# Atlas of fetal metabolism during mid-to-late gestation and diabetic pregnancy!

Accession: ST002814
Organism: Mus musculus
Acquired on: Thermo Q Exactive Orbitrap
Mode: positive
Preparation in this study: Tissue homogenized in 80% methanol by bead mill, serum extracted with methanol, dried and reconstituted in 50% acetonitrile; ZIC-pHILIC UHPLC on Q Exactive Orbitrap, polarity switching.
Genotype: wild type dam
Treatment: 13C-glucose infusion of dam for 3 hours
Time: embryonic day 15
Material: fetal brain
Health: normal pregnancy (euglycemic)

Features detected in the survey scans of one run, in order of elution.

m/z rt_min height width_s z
351.175 5.55 2.9e4 19 -
334.175 5.55 2.4e4 13 -
500.295 5.55 2.3e4 19 -
347.155 5.55 2.1e4 22 -
283.281 5.55 2.0e4 44 -
104.100 5.55 1.7e4 25 -
400.114 5.55 1.5e4 16 -
272.088 5.55 1.2e4 13 -
130.125 5.60 2.0e5 16 1
130.102 5.60 1.7e5 25 -
267.058 5.60 1.5e5 29 1
130.081 5.60 1.4e5 25 -
194.102 5.60 1.4e5 28 1
368.217 5.60 8.3e4 22 -
300.191 5.60 6.6e4 19 -
130.080 5.60 5.5e4 19 -
245.076 5.60 4.5e4 32 -
477.161 5.60 4.1e4 32 -
319.113 5.60 3.5e4 19 -
212.054 5.60 3.3e4 47 -
130.078 5.60 3.3e4 22 -
233.149 5.60 2.0e4 13 -
135.066 5.60 2.0e4 41 -
482.153 5.60 1.9e4 16 -
154.049 5.60 1.3e4 13 -
281.135 5.65 2.0e5 19 1
212.060 5.65 1.3e5 47 -
395.141 5.65 1.0e5 19 -
269.135 5.65 7.1e4 16 -
131.083 5.65 7.0e4 22 -
413.176 5.65 5.0e4 16 -
259.164 5.65 4.3e4 16 -
170.034 5.65 4.1e4 26 -
244.129 5.65 4.0e4 44 -
255.119 5.65 3.4e4 13 -
235.092 5.65 2.8e4 19 -
104.043 5.65 2.2e4 22 -
384.178 5.65 2.2e4 16 -
364.171 5.65 2.2e4 16 -
133.079 5.65 2.0e4 31 -
207.105 5.65 1.8e4 13 -
323.162 5.65 1.5e4 19 -
472.202 5.65 1.4e4 19 -
130.070 5.71 2.0e5 13 -
120.083 5.71 1.3e5 10 -
171.089 5.71 5.1e4 29 -
216.122 5.71 4.0e4 32 -
192.123 5.71 3.4e4 26 -
174.050 5.71 3.1e4 16 -
212.072 5.71 3.1e4 26 -
478.145 5.71 2.8e4 19 -
145.097 5.71 1.7e4 31 -
166.072 5.76 1.5e5 29 -
212.130 5.76 1.2e5 35 -
786.161 5.76 5.0e4 25 -
170.116 5.76 4.5e4 22 -
262.138 5.76 4.0e4 16 -
290.268 5.76 1.9e4 47 -
267.119 5.81 2.0e5 23 1
152.068 5.81 4.7e4 22 -
316.114 5.81 3.9e4 19 -
190.012 5.81 3.6e4 22 -
174.038 5.87 8.6e4 26 -
155.042 5.87 4.0e4 26 -
215.138 5.87 3.7e4 54 -
445.163 5.87 3.3e4 29 -
160.096 5.92 1.6e5 35 -
154.026 5.92 6.5e4 22 -
330.168 5.92 5.6e4 44 -
420.317 5.92 5.1e4 292 -
294.060 5.92 4.6e4 22 -
254.069 5.92 4.1e4 51 -
256.047 5.92 3.9e4 16 -
231.227 5.92 3.7e4 16 -
227.138 5.92 3.5e4 26 -
119.047 5.92 3.1e4 19 -
190.049 5.92 2.6e4 54 -
246.152 5.92 2.6e4 16 -
212.138 5.92 2.0e4 26 -
117.040 5.97 2.0e5 28 -
387.142 5.97 1.8e5 19 -
354.201 5.97 1.7e5 38 1
234.143 5.97 1.2e5 26 -
309.146 5.97 1.0e5 32 -
147.044 5.97 9.8e4 25 -
226.044 5.97 9.6e4 25 -
253.115 5.97 9.4e4 19 -
219.133 5.97 8.6e4 38 -
119.049 5.97 8.6e4 22 -
254.123 5.97 8.1e4 35 -
123.044 5.97 7.6e4 19 -
157.097 5.97 7.1e4 48 -
498.278 5.97 6.4e4 32 -
235.146 5.97 6.2e4 16 -
409.123 5.97 6.1e4 19 -
152.070 5.97 4.9e4 32 -
220.036 5.97 4.1e4 16 -
211.105 5.97 4.0e4 16 -
245.123 5.97 2.8e4 19 -
73.076 5.97 2.2e4 16 -
70.072 5.97 2.1e4 26 -
70.050 5.97 2.0e4 19 -
229.154 6.03 1.4e5 28 -
286.175 6.03 1.1e5 35 -
297.143 6.03 7.7e4 25 -
371.111 6.03 7.1e4 25 -
112.087 6.03 6.8e4 186 -
313.151 6.03 4.6e4 13 -
232.130 6.03 4.0e4 19 -
158.092 6.08 1.2e5 28 -
160.034 6.08 7.8e4 26 -
231.170 6.08 7.7e4 22 -
284.098 6.08 7.2e4 22 -
204.062 6.08 6.9e4 22 -
281.115 6.08 6.2e4 13 -
225.086 6.08 5.2e4 25 -
182.053 6.08 4.3e4 19 -
327.147 6.08 4.0e4 19 -
279.100 6.08 3.1e4 32 -
117.077 6.13 1.8e5 22 -
160.109 6.13 1.6e5 15 -
188.035 6.13 1.6e5 19 -
369.211 6.13 4.9e4 25 -
162.157 6.18 7.0e4 19 -
393.167 6.18 3.9e4 38 -
162.093 6.23 2.1e5 25 -
203.139 6.23 1.6e5 25 -
212.175 6.23 1.1e5 25 -
213.063 6.23 1.1e5 22 -
212.082 6.23 9.5e4 57 -
364.116 6.23 7.7e4 19 -
160.119 6.23 7.3e4 16 -
247.128 6.23 6.8e4 22 -
136.021 6.23 4.8e4 295 -
166.097 6.23 4.4e4 19 -
175.058 6.23 3.7e4 22 -
90.092 6.23 3.2e4 111 -
290.170 6.23 3.1e4 12 -
407.109 6.28 5.5e4 16 -
386.194 6.28 4.6e4 22 -
337.159 6.28 4.4e4 38 -
112.076 6.28 3.8e4 19 -
158.117 6.28 3.4e4 29 -
224.112 6.28 3.2e4 29 -
270.119 6.28 2.7e4 19 -
183.043 6.34 7.5e4 25 -
160.146 6.34 6.3e4 22 -
160.106 6.34 6.3e4 22 -
176.104 6.34 6.0e4 22 -
123.040 6.34 5.8e4 143 -
204.086 6.34 5.7e4 32 -
167.154 6.34 5.6e4 29 -
398.129 6.34 4.0e4 13 -
102.092 6.34 3.7e4 70 -
238.091 6.34 3.6e4 25 -
85.028 6.34 3.4e4 16 -
234.133 6.34 3.2e4 51 -
275.134 6.34 2.6e4 16 -
596.215 6.39 1.6e5 22 1
269.039 6.39 1.3e5 19 -
144.101 6.39 8.5e4 22 -
181.008 6.39 7.8e4 25 -
175.169 6.39 7.7e4 22 -
160.142 6.39 7.2e4 22 -
175.045 6.39 5.3e4 22 -
276.195 6.39 5.3e4 22 -
139.018 6.39 5.2e4 140 -
160.162 6.39 4.7e4 19 -
158.081 6.39 4.3e4 29 -
279.118 6.39 4.2e4 13 -
148.042 6.39 4.2e4 19 -
228.122 6.39 4.0e4 51 -
291.020 6.39 4.0e4 13 -
146.980 6.39 3.9e4 16 -
106.086 6.39 2.8e4 38 -
104.082 6.39 2.8e4 38 -
160.188 6.44 1.4e5 16 -
180.086 6.44 1.1e5 23 -
262.128 6.44 7.2e4 19 -
228.053 6.44 5.4e4 54 -
236.149 6.44 5.1e4 16 -
172.096 6.44 3.6e4 45 -
156.102 6.44 3.6e4 22 -
220.081 6.44 3.5e4 13 -
150.076 6.44 3.2e4 32 -
205.085 6.44 2.2e4 35 -
259.092 6.50 2.0e5 19 -
344.088 6.50 1.1e5 26 -
204.077 6.50 7.7e4 19 -
168.076 6.50 7.0e4 16 -
342.201 6.50 6.7e4 19 -
413.096 6.50 5.6e4 16 -
228.107 6.50 3.9e4 23 -
203.052 6.50 3.4e4 16 -
104.059 6.50 3.2e4 35 -
220.063 6.50 3.0e4 22 -
351.157 6.50 2.8e4 16 -
305.127 6.50 2.7e4 19 -
170.068 6.50 2.6e4 32 -
141.113 6.50 2.5e4 35 -
244.117 6.50 2.4e4 35 -
192.086 6.50 2.3e4 16 -
145.097 6.50 1.6e4 19 -
202.071 6.55 1.6e5 26 -
192.050 6.55 1.6e5 26 -
212.178 6.55 1.2e5 42 -
225.071 6.55 8.9e4 26 -
203.074 6.55 6.7e4 26 -
210.060 6.55 5.8e4 16 -
330.128 6.55 5.3e4 19 -
248.112 6.55 5.2e4 19 -
190.082 6.55 3.6e4 26 -
232.092 6.55 3.6e4 19 -
276.155 6.55 2.8e4 16 -
174.039 6.55 2.5e4 22 -
158.154 6.55 2.5e4 32 -
170.033 6.55 2.4e4 32 -
246.133 6.55 2.2e4 35 -
192.065 6.55 2.0e4 13 -
129.066 6.55 2.0e4 35 -
191.110 6.55 1.9e4 32 -
272.133 6.55 1.4e4 19 -
332.074 6.61 1.8e5 19 1
212.063 6.61 1.6e5 42 -
241.129 6.61 1.5e5 22 -
440.204 6.61 7.9e4 57 -
360.139 6.61 2.7e4 19 -
487.211 6.61 2.4e4 13 -
142.086 6.61 2.3e4 32 -
188.128 6.61 2.3e4 32 -
120.059 6.66 1.4e5 22 -
204.097 6.66 1.2e5 26 -
574.093 6.66 6.4e4 19 -
288.011 6.66 4.4e4 19 -
423.181 6.66 3.9e4 51 -
209.068 6.66 3.5e4 76 -
382.199 6.66 3.1e4 35 -
212.120 6.66 2.7e4 19 -
200.113 6.66 2.4e4 22 -
208.078 6.66 2.3e4 16 -
499.098 6.66 2.2e4 16 -
359.182 6.66 2.0e4 13 -
212.105 6.71 1.8e5 42 -
212.086 6.71 1.5e5 29 -
164.029 6.71 1.5e5 19 -
266.029 6.71 1.3e5 19 -
384.148 6.71 8.5e4 25 -
193.094 6.71 7.3e4 32 -
212.108 6.71 6.6e4 32 -
219.097 6.71 6.3e4 29 1
211.088 6.71 5.6e4 22 -
292.102 6.71 5.2e4 22 -
194.065 6.71 4.7e4 22 -
212.078 6.71 3.8e4 32 -
155.042 6.71 3.2e4 19 -
102.082 6.71 3.0e4 19 -
422.104 6.71 3.0e4 19 -
350.101 6.71 3.0e4 19 -
277.088 6.71 2.9e4 26 -
401.175 6.71 2.9e4 19 -
402.189 6.71 2.3e4 13 -
178.071 6.71 2.2e4 22 -
323.063 6.71 2.2e4 16 -
135.066 6.71 2.0e4 38 -
221.042 6.71 1.8e4 19 -
363.105 6.77 1.6e5 16 -
406.131 6.77 1.6e5 22 1
358.196 6.77 1.6e5 22 1
213.094 6.77 1.5e5 42 -
310.112 6.77 1.5e5 22 1
189.086 6.77 1.4e5 26 -
205.118 6.77 1.2e5 22 -
120.073 6.77 1.2e5 19 -
176.128 6.77 1.1e5 22 -
120.058 6.77 1.1e5 13 -
503.206 6.77 1.1e5 19 1
174.076 6.77 9.4e4 19 -
385.087 6.77 8.2e4 16 -
274.091 6.77 8.1e4 19 -
312.115 6.77 7.3e4 16 -
314.083 6.77 6.5e4 19 -
429.170 6.77 6.4e4 16 -
216.047 6.77 6.0e4 16 -
411.159 6.77 5.3e4 16 -
308.090 6.77 5.2e4 32 -
208.063 6.77 5.0e4 22 -
265.102 6.77 4.6e4 19 -
313.123 6.77 4.3e4 16 -
102.044 6.77 4.3e4 19 -
173.092 6.77 3.9e4 25 -
245.112 6.77 3.7e4 32 -
346.123 6.77 3.5e4 16 -
311.107 6.77 3.5e4 32 -
187.107 6.77 3.2e4 19 -
441.153 6.77 3.1e4 22 -
482.163 6.77 2.9e4 13 -
260.171 6.77 2.9e4 25 -
323.997 6.77 2.6e4 13 -
186.123 6.77 2.3e4 32 -
374.164 6.77 2.3e4 13 -
327.102 6.77 2.2e4 22 -
265.084 6.77 1.9e4 16 -
224.052 6.77 1.5e4 19 -
159.076 6.77 1.5e4 19 -
212.013 6.82 2.0e5 26 -
212.084 6.82 1.9e5 38 -
198.042 6.82 1.2e5 19 -
239.123 6.82 9.6e4 19 -
233.062 6.82 9.5e4 19 -
332.094 6.82 8.9e4 19 -
380.150 6.82 7.4e4 16 -
181.033 6.82 5.3e4 13 -
396.127 6.82 4.9e4 13 -
302.133 6.82 4.6e4 19 -
232.042 6.82 4.3e4 26 -
236.072 6.82 4.2e4 32 -
302.143 6.82 3.7e4 16 -
213.084 6.82 3.3e4 13 -
373.206 6.82 3.3e4 16 -
487.278 6.82 3.2e4 16 -
212.073 6.82 3.1e4 26 -
432.235 6.82 3.0e4 38 -
234.066 6.82 2.8e4 13 -
212.049 6.82 2.8e4 22 -
212.114 6.82 2.7e4 29 -
287.084 6.82 2.3e4 13 -
401.246 6.82 2.2e4 32 -
230.027 6.82 2.1e4 29 -
124.097 6.82 2.0e4 29 -
439.209 6.82 2.0e4 16 -
97.992 6.82 1.9e4 32 -
189.148 6.82 1.5e4 29 -
230.115 6.82 1.5e4 26 -
174.112 6.82 1.2e4 22 -
120.047 6.87 1.6e5 19 -
401.213 6.87 9.3e4 19 -
279.046 6.87 8.5e4 10 -
383.085 6.87 8.4e4 22 -
148.060 6.87 7.8e4 22 -
176.091 6.87 6.1e4 76 -
146.165 6.87 5.0e4 42 -
218.149 6.87 4.6e4 16 -
102.066 6.87 4.4e4 19 -
231.097 6.87 4.3e4 29 -
502.274 6.87 2.7e4 19 -
290.170 6.87 2.6e4 16 -
74.067 6.87 1.8e4 13 -
198.112 6.87 1.3e4 22 -
212.126 6.93 2.0e5 19 -
360.149 6.93 1.8e5 16 -
212.111 6.93 4.9e4 32 -
237.195 6.93 2.6e4 38 -
229.154 6.93 2.1e4 16 -
247.139 6.98 1.6e5 19 1
773.075 6.98 1.6e5 10 -
219.133 6.98 1.4e5 19 -
745.136 6.98 1.4e5 12 -
523.046 6.98 1.2e5 19 -
188.102 6.98 8.3e4 22 -
223.081 6.98 8.2e4 16 -
233.112 6.98 7.3e4 16 -
370.093 6.98 6.2e4 13 -
174.087 7.03 1.8e5 16 -
280.091 7.03 1.1e5 16 -
385.152 7.03 9.0e4 13 -
157.080 7.03 5.4e4 10 -
328.113 7.03 4.9e4 13 -
283.109 7.09 1.9e5 18 -
104.107 7.09 1.6e5 15 -
110.007 7.09 1.1e5 24 -
469.196 7.09 1.0e5 12 -
86.060 7.09 9.2e4 51 -
114.055 7.09 8.5e4 12 -
86.096 7.09 7.9e4 12 -
751.092 7.09 7.3e4 12 -
71.072 7.09 4.3e4 12 -
127.019 7.13 2.1e5 21 -
258.083 7.13 2.1e5 12 -
126.028 7.13 1.9e5 15 -
126.015 7.13 1.8e5 9 -
126.031 7.13 1.3e5 12 -
398.032 7.13 1.2e5 21 -
628.074 7.18 2.0e5 18 -
252.034 7.18 1.9e5 15 -
273.017 7.18 8.8e4 21 -
126.016 7.23 2.1e5 24 -
126.002 7.28 1.9e5 21 -
91.286 7.28 1.8e5 27 -
257.090 7.28 1.6e5 12 -
522.118 7.28 1.6e5 25 -
325.153 7.28 1.6e5 21 -
723.111 7.28 1.3e5 18 -
257.995 7.28 1.2e5 15 -
90.046 7.28 8.8e4 24 -
249.155 7.33 1.5e5 28 -
272.090 7.33 1.4e5 25 -
90.078 7.33 1.3e5 21 -
90.064 7.33 7.8e4 27 -
473.083 7.38 2.0e5 22 -
258.075 7.38 1.6e5 28 -
